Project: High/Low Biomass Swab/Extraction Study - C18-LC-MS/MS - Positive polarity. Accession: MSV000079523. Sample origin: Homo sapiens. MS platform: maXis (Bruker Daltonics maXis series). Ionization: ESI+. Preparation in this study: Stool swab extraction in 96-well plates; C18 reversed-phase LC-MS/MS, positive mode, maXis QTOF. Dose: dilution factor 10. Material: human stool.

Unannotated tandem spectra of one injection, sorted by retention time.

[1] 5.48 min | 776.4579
180.1012 (100); 181.1032 (14); 303.1679 (4); 305.1834 (11); 359.1950 (24); 360.1967 (5); 484.2787 (91); 485.2812 (28); 486.2838 (5)

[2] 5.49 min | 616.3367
148.0728 (10); 180.1004 (16); 202.0834 (61); 315.1667 (100); 316.1695 (8); 327.1661 (25)

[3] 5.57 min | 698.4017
180.0999 (4); 279.1711 (5); 308.1244 (25); 349.1413 (6); 411.2461 (4); 413.2644 (100); 414.2671 (34); 415.2736 (11)

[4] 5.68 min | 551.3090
81.0721 (33); 180.1012 (36); 203.1753 (26); 229.1703 (24); 257.1640 (41); 395.2305 (27); 413.2363 (45); 426.2763 (35); 429.2281 (100); 430.2292 (44); 431.2415 (31); 447.2415 (90); 449.2552 (51); 461.2570 (27); 465.2514 (51); 489.2554 (36); 491.2745 (44); 507.2738 (45); 509.2907 (68); 510.2847 (25); 511.3380 (47); 549.3749 (65)

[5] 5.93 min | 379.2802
81.0739 (20); 91.0573 (20); 95.0476 (24); 107.0858 (16); 108.0904 (17); 135.1170 (21); 148.0931 (17); 159.1148 (21); 161.0634 (21); 180.0990 (20); 183.1181 (23); 187.1244 (17); 196.9869 (18); 201.0170 (19); 207.0684 (17); 211.1189 (20); 213.1587 (21); 285.0960 (17); 324.1391 (20); 377.2664 (37); 377.3577 (21); 379.2795 (100)

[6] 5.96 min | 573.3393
134.0952 (5); 146.0576 (13); 148.0729 (31); 168.1040 (5); 180.0977 (8); 185.1544 (7); 202.0823 (100); 203.0864 (7); 264.2699 (5); 269.1608 (8); 281.1609 (13); 282.1268 (5); 313.1495 (8); 315.1678 (82); 316.1685 (18); 323.1715 (5); 327.1653 (47); 328.1695 (9); 448.2550 (8); 511.3394 (7); 514.3831 (6); 573.3389 (33)

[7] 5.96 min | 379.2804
95.0864 (11); 119.0838 (11); 131.0801 (11); 133.1048 (12); 141.0410 (13); 143.0883 (11); 147.1173 (13); 175.1102 (11); 189.0028 (11); 206.0883 (11); 210.9745 (11); 213.1574 (10); 215.1805 (18); 218.9079 (11); 222.1109 (11); 238.0733 (10); 250.1523 (11); 251.9793 (13); 279.0425 (12); 337.1743 (11); 377.2659 (11); 379.2808 (100)

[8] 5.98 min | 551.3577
124.0752 (8); 134.0977 (4); 136.1113 (42); 137.1146 (8); 180.1009 (100); 181.1052 (11); 259.1789 (46); 260.1812 (7); 301.1877 (8); 305.1870 (4); 426.2733 (13); 427.2760 (5)

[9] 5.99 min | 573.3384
89.0622 (8); 146.0562 (19); 148.0722 (24); 150.0923 (6); 168.1007 (9); 180.1071 (6); 185.1526 (6); 202.0830 (100); 203.0845 (12); 264.2693 (9); 281.1598 (8); 282.1375 (7); 283.1727 (6); 313.1516 (8); 315.1667 (88); 316.1681 (28); 327.1673 (38); 328.1677 (21); 448.2555 (16); 499.3427 (7); 511.3402 (13); 573.3398 (27)

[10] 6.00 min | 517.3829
109.0661 (5); 129.1053 (6); 138.0935 (7); 149.0954 (6); 184.0727 (10); 193.1579 (5); 195.1385 (6); 207.1840 (5); 229.1261 (6); 357.2781 (13); 358.2797 (7); 400.2573 (5); 413.2379 (6); 431.2464 (10); 432.2543 (6); 449.2601 (6); 457.3262 (14); 459.3413 (7); 487.3722 (9); 497.3545 (7); 515.3677 (25); 517.3828 (100)

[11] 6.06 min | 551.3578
136.1115 (24); 180.1013 (100); 181.1043 (8); 259.1790 (19); 305.1839 (5); 426.2741 (6)

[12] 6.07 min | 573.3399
146.0572 (15); 148.0727 (16); 202.0831 (100); 203.0859 (15); 281.1612 (12); 283.1771 (5); 315.1668 (80); 316.1696 (11); 327.1667 (36); 328.1696 (5); 448.2560 (5); 573.3394 (24)

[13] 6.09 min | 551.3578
136.1114 (21); 180.1017 (100); 181.1040 (9); 259.1801 (14); 426.2732 (5)

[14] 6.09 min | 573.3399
146.0567 (12); 148.0727 (26); 202.0830 (100); 203.0864 (9); 281.1608 (9); 282.1638 (4); 283.1760 (10); 315.1666 (85); 316.1699 (14); 327.1667 (42); 328.1695 (10); 573.3398 (24)

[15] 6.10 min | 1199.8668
413.2655 (9); 415.2807 (100); 416.2844 (28); 433.2904 (9); 807.5698 (15); 808.5727 (7)

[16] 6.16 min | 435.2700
95.0885 (7); 101.0611 (10); 105.0725 (7); 121.1005 (12); 125.0735 (7); 147.1196 (8); 159.1136 (9); 161.1339 (9); 162.1375 (8); 163.1461 (12); 173.0826 (8); 189.1616 (7); 201.1644 (13); 233.1543 (7); 269.2220 (7); 295.1482 (8); 321.1620 (10); 333.2390 (18); 357.2390 (7); 401.3347 (8); 433.2550 (9); 435.2698 (100)

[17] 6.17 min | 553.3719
136.1121 (21); 180.1011 (100); 181.1049 (14); 259.1776 (11); 305.1835 (5)

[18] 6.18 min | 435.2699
95.0853 (21); 111.0482 (16); 135.1227 (11); 155.0720 (10); 173.0877 (9); 177.0932 (14); 185.1308 (10); 188.1155 (9); 191.0170 (9); 197.1292 (10); 215.1752 (13); 241.1890 (12); 255.2121 (10); 333.2369 (17); 375.2522 (12); 377.2620 (10); 383.3282 (12); 398.3091 (12); 399.3192 (17); 433.2160 (12); 433.2473 (11); 435.2705 (100)

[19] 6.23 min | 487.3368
121.1003 (13); 125.1002 (10); 135.1193 (13); 143.0860 (8); 147.1163 (16); 152.0079 (10); 168.1075 (9); 168.1410 (9); 183.1103 (14); 187.1434 (11); 201.1619 (11); 205.0925 (9); 207.1714 (11); 209.1535 (12); 334.2475 (9); 337.2673 (19); 409.1158 (9); 471.3371 (9); 484.3204 (11); 485.3247 (17); 485.3900 (9); 487.3381 (100)

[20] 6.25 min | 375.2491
95.0864 (11); 118.0772 (14); 131.0849 (19); 135.0823 (11); 161.1307 (15); 163.1471 (11); 169.1013 (12); 177.0306 (12); 215.1798 (15); 221.1520 (15); 230.0892 (12); 236.0714 (11); 241.1569 (13); 247.1650 (12); 249.1801 (13); 261.1533 (13); 278.2420 (12); 281.1820 (15); 317.2412 (16); 321.2593 (12); 373.2282 (21); 375.2471 (100)

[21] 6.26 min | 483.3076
91.0532 (5); 93.0725 (7); 123.0562 (6); 137.1047 (6); 149.0942 (15); 151.0761 (13); 166.0928 (10); 182.9328 (5); 191.1105 (6); 192.1094 (8); 198.9687 (7); 233.1495 (6); 254.0979 (6); 299.2713 (6); 318.6646 (6); 327.2712 (8); 333.2395 (20); 334.2404 (12); 337.7076 (5); 439.3259 (7); 481.2635 (18); 483.3071 (100)

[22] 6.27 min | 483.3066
123.0429 (6); 137.0985 (5); 149.0954 (18); 150.0986 (12); 151.0726 (6); 161.1314 (9); 165.0937 (15); 172.0927 (9); 179.1503 (6); 201.1691 (7); 254.0999 (7); 268.1192 (5); 277.0865 (6); 277.1990 (5); 301.1979 (6); 333.2398 (35); 334.2415 (6); 335.2480 (6); 351.1964 (6); 392.1686 (6); 481.2597 (26); 483.3073 (100)

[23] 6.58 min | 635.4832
145.0991 (4); 309.2381 (16); 310.2397 (6); 349.2333 (100); 350.2356 (22); 351.2369 (5); 362.1687 (6)

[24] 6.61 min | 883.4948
155.0712 (8); 166.0823 (5); 177.1099 (5); 180.1021 (41); 213.1079 (4); 273.1331 (5); 287.1345 (7); 299.1375 (100); 300.1410 (20); 305.1849 (22); 306.1847 (12); 453.2918 (4); 589.2922 (4); 591.3162 (70); 592.3197 (26)

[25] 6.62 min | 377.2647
87.0591 (23); 98.9784 (18); 110.0294 (16); 110.0669 (15); 123.0458 (24); 148.1234 (18); 149.0604 (23); 149.1314 (17); 150.0605 (19); 159.0762 (16); 161.0936 (19); 161.1280 (20); 173.1007 (16); 187.1483 (19); 221.1371 (16); 227.2002 (16); 245.1511 (16); 245.2181 (16); 251.0176 (17); 346.1440 (16); 375.2714 (20); 377.2663 (100)

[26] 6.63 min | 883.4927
180.1007 (53); 194.1201 (8); 273.1208 (5); 287.1376 (24); 288.1412 (5); 299.1375 (100); 300.1412 (21); 305.1834 (30); 419.2738 (9); 421.2949 (6); 457.2555 (5); 464.2152 (8); 466.2403 (5); 484.3477 (5); 487.3830 (5); 537.7254 (4); 579.3021 (6); 591.3142 (99); 592.3183 (27); 593.3216 (10); 664.7542 (5); 702.2300 (4)

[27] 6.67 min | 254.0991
81.9337 (9); 81.9600 (10); 87.0442 (45); 98.9872 (100); 111.0453 (12); 112.0736 (16); 112.9916 (12); 116.0124 (10); 116.9957 (10); 119.0882 (9); 129.0670 (9); 134.9230 (9); 134.9614 (36); 149.1027 (9); 152.9714 (16); 154.0689 (9); 159.0191 (17); 172.0935 (26); 173.1043 (9); 175.0880 (9); 194.9914 (9); 226.1229 (9)

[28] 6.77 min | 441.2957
107.0836 (9); 130.0851 (8); 131.0838 (10); 137.0975 (11); 147.1155 (10); 149.0954 (10); 149.1333 (7); 159.1163 (10); 165.0924 (13); 168.1021 (8); 175.1451 (9); 187.1186 (7); 187.1458 (20); 213.1640 (11); 217.1550 (13); 254.0981 (12); 300.1359 (9); 397.3300 (10); 423.2845 (8); 423.3610 (10); 439.3183 (12); 441.2945 (100)

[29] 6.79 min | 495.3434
95.0874 (18); 99.0822 (18); 131.0744 (21); 137.0603 (38); 137.1278 (20); 145.0975 (18); 147.1177 (19); 151.0777 (19); 159.1151 (25); 165.0888 (42); 201.1614 (17); 203.1790 (36); 207.1720 (25); 215.1788 (20); 221.1864 (19); 241.1968 (17); 243.2127 (19); 397.3083 (27); 399.3168 (18); 439.3275 (24); 493.3112 (49); 495.3372 (100)

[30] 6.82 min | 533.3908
121.0997 (15); 133.0994 (25); 147.1151 (22); 175.1487 (18); 177.1660 (18); 189.1636 (36); 190.1632 (24); 192.1862 (15); 201.1624 (15); 203.1784 (47); 204.1812 (20); 205.1578 (35); 205.1924 (22); 249.1846 (30); 391.3362 (19); 409.3451 (40); 419.2728 (15); 437.3434 (24); 451.3549 (15); 492.3438 (17); 495.3416 (100); 531.3698 (18)

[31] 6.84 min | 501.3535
82.0651 (5); 89.0572 (5); 101.0592 (5); 187.1520 (5); 199.1499 (5); 263.1621 (5); 273.1693 (5); 303.1128 (5); 341.2378 (10); 343.0703 (5); 347.2543 (7); 381.2008 (6); 423.3287 (5); 441.3356 (6); 442.3047 (5); 443.3426 (5); 469.3673 (10); 471.3660 (5); 483.3457 (6); 498.3587 (6); 499.3728 (77); 501.3538 (100)

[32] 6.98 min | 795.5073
155.0708 (5); 227.1998 (10); 228.2032 (8); 309.2787 (5); 359.2922 (7); 360.2940 (5); 378.2057 (6); 383.3333 (5); 385.3448 (9); 415.2517 (10); 416.2530 (4); 419.3539 (6); 421.2632 (5); 433.2610 (14); 441.3320 (4); 443.3480 (4); 451.2704 (8); 452.2790 (9); 755.5240 (4); 791.5485 (6); 792.5491 (9); 795.5049 (100)

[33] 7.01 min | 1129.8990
323.2709 (5); 341.2823 (16); 342.2856 (4); 359.2935 (100); 360.2964 (23)

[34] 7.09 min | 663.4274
97.1014 (2); 109.0307 (2); 133.0845 (4); 168.1115 (2); 227.1989 (2); 228.2004 (4); 229.2007 (4); 309.2787 (3); 319.2221 (2); 323.2731 (2); 325.2684 (7); 333.2371 (6); 335.2561 (3); 337.2657 (2); 350.6897 (2); 351.2474 (3); 352.2523 (2); 358.2354 (2); 391.2450 (2); 487.3756 (2); 661.4257 (2); 663.4282 (100)

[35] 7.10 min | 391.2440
86.0953 (13); 95.0882 (10); 98.9912 (9); 109.1034 (10); 121.0726 (9); 123.0412 (16); 125.1023 (10); 130.0648 (11); 134.0928 (9); 135.1175 (16); 161.1297 (10); 213.1700 (10); 229.1522 (15); 239.1654 (9); 261.1942 (9); 319.2204 (13); 331.2287 (22); 349.3532 (16); 350.3571 (10); 375.3360 (12); 389.2477 (11); 391.2447 (100)

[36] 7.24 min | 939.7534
339.2197 (18); 357.2307 (23); 358.2334 (5); 375.2406 (7); 639.4868 (100); 640.4893 (32); 641.4908 (7)

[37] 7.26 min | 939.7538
339.2197 (18); 357.2306 (26); 358.2339 (5); 375.2406 (6); 639.4864 (100); 640.4886 (34); 641.4900 (7)

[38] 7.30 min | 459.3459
137.0951 (6); 165.0904 (100); 166.0942 (14); 339.2184 (12); 357.2307 (6); 457.3276 (12)

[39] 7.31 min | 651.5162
309.2760 (4); 321.2390 (11); 323.2535 (13); 337.1825 (8); 351.2502 (100); 352.2528 (23); 355.1904 (7)

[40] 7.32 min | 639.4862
133.0834 (6); 255.2304 (13); 305.2443 (7); 321.2082 (30); 322.2115 (9); 323.2556 (51); 324.2582 (6); 337.1037 (8); 337.2039 (11); 337.2699 (60); 338.2748 (12); 339.2199 (90); 339.2735 (6); 340.2229 (22); 341.2187 (7); 343.2234 (13); 355.2148 (9); 357.2303 (100); 358.2335 (13); 375.2412 (15); 376.2417 (14); 639.4852 (19)

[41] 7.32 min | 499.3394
137.0587 (16); 180.0698 (7); 208.1048 (8); 241.1694 (8); 246.1283 (8); 283.1693 (7); 335.2538 (10); 339.2222 (15); 340.2224 (6); 349.2368 (7); 357.2275 (8); 358.2372 (8); 416.5119 (8); 418.3354 (7); 441.3327 (7); 479.3512 (8); 480.3645 (8); 481.3283 (30); 497.2396 (9); 497.3183 (9); 497.3593 (28); 499.3387 (100)

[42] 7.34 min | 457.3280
109.1027 (6); 149.0927 (8); 154.0468 (6); 165.0905 (43); 166.0961 (5); 177.1127 (5); 273.0871 (5); 321.2074 (31); 322.2096 (6); 337.1990 (8); 339.2193 (80); 340.2264 (18); 355.2071 (9); 357.2309 (57); 373.2247 (7); 375.2390 (8); 398.2396 (6); 399.2520 (6); 415.3194 (5); 455.1881 (64); 455.3294 (13); 457.3276 (100)

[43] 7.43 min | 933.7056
337.2040 (12); 355.2128 (21); 356.2155 (5); 373.2251 (6); 635.4540 (100); 636.4579 (44); 637.4589 (10)

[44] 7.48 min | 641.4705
135.1170 (4); 141.1279 (5); 253.2535 (4); 263.2355 (7); 281.2466 (9); 287.2748 (5); 299.2571 (14); 321.2381 (5); 323.2903 (8); 343.2205 (100); 344.2231 (20); 345.2265 (4); 349.2735 (7)

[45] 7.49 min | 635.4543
281.2471 (8); 299.2563 (6); 321.2390 (100); 322.2417 (18); 337.1049 (13); 337.2049 (42); 337.2699 (5); 338.1091 (7); 338.2089 (9); 355.2141 (51); 356.2167 (11); 373.2249 (17); 374.2310 (4); 633.4196 (5); 635.4541 (23)

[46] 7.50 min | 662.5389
321.2387 (100); 322.2415 (20); 363.2846 (15); 364.2888 (5)

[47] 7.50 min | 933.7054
133.0843 (4); 135.0430 (4); 337.2047 (15); 355.2138 (12); 373.2263 (4); 419.2750 (5); 440.2721 (7); 468.3023 (4); 469.3223 (8); 471.3398 (5); 472.1140 (4); 472.3015 (5); 472.3532 (5); 485.3586 (22); 486.3646 (11); 487.3622 (6); 543.3043 (4); 635.4531 (100); 636.4552 (36); 637.4612 (10); 700.9769 (5); 861.3998 (5)

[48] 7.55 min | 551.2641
101.0610 (4); 130.0857 (12); 131.0866 (4); 172.0956 (10); 212.0891 (20); 254.1020 (5); 321.2391 (5); 337.2126 (4); 361.2621 (5); 421.2434 (4); 423.2505 (5); 436.2172 (5); 451.2507 (12); 452.2557 (5); 495.2734 (7); 496.2724 (6); 523.2686 (41); 524.2733 (9); 525.2768 (7); 536.2470 (5); 548.3438 (4); 551.2637 (100)

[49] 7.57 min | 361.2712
81.0686 (4); 84.0782 (4); 86.0972 (6); 92.0595 (5); 94.0752 (5); 98.9748 (15); 113.0593 (4); 125.0980 (4); 167.9993 (5); 170.0800 (4); 170.1111 (5); 180.1070 (4); 185.0362 (5); 185.1498 (4); 189.1191 (11); 197.1907 (4); 198.1298 (5); 199.1301 (5); 234.0780 (5); 333.2180 (5); 359.2096 (6); 361.2701 (100)

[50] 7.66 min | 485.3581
98.9757 (19); 135.0878 (6); 172.0939 (10); 173.0999 (8); 239.1512 (6); 254.0961 (10); 255.2324 (6); 317.2088 (6); 319.2558 (13); 320.2630 (7); 335.2296 (8); 361.2690 (6); 363.2171 (7); 377.2324 (23); 378.2395 (6); 380.2566 (7); 387.2237 (6); 391.2136 (6); 427.2786 (15); 482.3698 (13); 483.3416 (95); 485.3585 (100)

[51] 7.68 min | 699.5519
361.2702 (100); 362.2726 (24); 697.4481 (23)

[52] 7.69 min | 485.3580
98.9735 (17); 107.0841 (6); 109.1014 (9); 135.1147 (6); 168.1076 (6); 172.0959 (19); 173.1427 (7); 224.1035 (6); 254.0970 (8); 273.1560 (6); 321.2797 (7); 377.2404 (23); 378.2500 (9); 394.1596 (6); 427.2768 (19); 449.2652 (6); 453.2820 (6); 482.2609 (7); 482.3380 (7); 482.3738 (6); 483.3416 (56); 485.3596 (100)

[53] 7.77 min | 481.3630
137.1000 (7); 154.1059 (7); 161.0608 (7); 165.0910 (20); 172.0999 (16); 203.1025 (7); 205.1196 (19); 233.0722 (8); 259.1729 (7); 301.1972 (14); 306.0826 (8); 315.1678 (7); 319.2610 (8); 326.1537 (7); 329.2523 (8); 377.2350 (8); 384.2057 (7); 397.3103 (7); 464.3621 (7); 479.3040 (10); 479.3515 (18); 481.3631 (100)

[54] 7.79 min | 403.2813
86.0604 (16); 90.9801 (19); 98.9814 (20); 121.0510 (18); 123.0783 (20); 130.0887 (17); 132.9670 (36); 151.0754 (43); 155.0036 (15); 158.0850 (18); 175.1471 (21); 184.0748 (18); 203.0063 (15); 228.0914 (15); 233.1210 (17); 272.1352 (15); 283.1348 (17); 297.0653 (17); 312.3017 (22); 319.1574 (26); 361.1702 (24); 403.2801 (100)

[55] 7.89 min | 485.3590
83.0876 (4); 87.0414 (3); 123.9952 (4); 135.1077 (4); 166.0987 (4); 170.0858 (3); 172.0950 (14); 186.1077 (5); 187.0699 (5); 201.1606 (4); 221.1519 (5); 254.0984 (7); 255.0998 (4); 275.1224 (4); 319.2589 (4); 321.2743 (5); 339.2181 (5); 357.2278 (4); 482.2592 (4); 482.3635 (4); 483.3507 (11); 485.3593 (100)

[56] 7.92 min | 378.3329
81.0703 (14); 98.9773 (10); 100.0741 (12); 102.0869 (9); 107.0851 (11); 109.0639 (10); 123.0826 (13); 149.0661 (10); 169.0986 (10); 172.0970 (9); 174.8681 (9); 186.1274 (9); 212.0904 (10); 254.1012 (9); 259.2321 (9); 298.2516 (9); 321.2140 (9); 336.2147 (9); 339.2252 (9); 346.0663 (9); 359.1956 (11); 378.3323 (100)

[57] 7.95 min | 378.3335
91.0556 (8); 93.0695 (7); 95.0496 (12); 103.0373 (8); 105.0715 (11); 113.0590 (17); 119.0876 (9); 145.0961 (11); 147.0947 (6); 149.1319 (8); 150.0900 (6); 165.0184 (6); 165.1742 (7); 212.0849 (6); 219.2081 (7); 239.9114 (6); 277.1016 (6); 304.7105 (6); 323.2307 (7); 328.1748 (7); 349.1283 (6); 378.3323 (100)

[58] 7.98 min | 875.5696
81.0704 (3); 89.0610 (3); 133.0870 (3); 165.1666 (3); 166.0913 (3); 177.1155 (4); 269.2439 (8); 270.2477 (3); 283.2645 (16); 284.2608 (3); 307.2625 (8); 308.2665 (7); 384.2607 (3); 401.2657 (4); 464.2803 (7); 495.3513 (2); 497.3532 (4); 499.2828 (3); 499.3673 (3); 501.3259 (3); 872.6270 (3); 875.5679 (100)

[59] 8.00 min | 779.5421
307.2614 (18); 401.2648 (100); 402.2676 (28); 403.2730 (4)

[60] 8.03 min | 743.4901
133.0844 (4); 136.0453 (1); 144.0770 (1); 221.1373 (1); 269.2463 (8); 270.2473 (2); 283.2618 (5); 284.2634 (1); 307.2625 (3); 308.2664 (3); 309.2723 (2); 310.2725 (1); 313.2686 (1); 365.1353 (1); 385.2354 (1); 401.2639 (5); 402.2706 (2); 403.2729 (1); 405.2957 (1); 429.2505 (1); 736.4000 (1); 743.4894 (100)

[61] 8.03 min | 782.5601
133.0855 (6); 307.2619 (54); 308.2666 (11); 401.2654 (100); 402.2679 (34); 403.2729 (5); 405.2964 (6)

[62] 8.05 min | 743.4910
80.0533 (1); 89.0584 (1); 133.0854 (2); 177.1109 (1); 181.1412 (1); 269.2476 (8); 270.2490 (2); 283.2641 (5); 307.2594 (4); 308.2651 (4); 309.2712 (1); 332.2354 (1); 364.7525 (1); 401.2658 (8); 402.2678 (4); 403.2742 (1); 405.2991 (3); 406.2957 (1); 529.3397 (1); 595.3674 (1); 719.0576 (1); 743.4911 (100)

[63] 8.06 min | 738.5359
133.0842 (6); 307.2631 (100); 308.2652 (28); 309.2688 (5); 333.2808 (5); 351.2885 (6); 401.2651 (12); 735.4855 (6); 738.5309 (8)
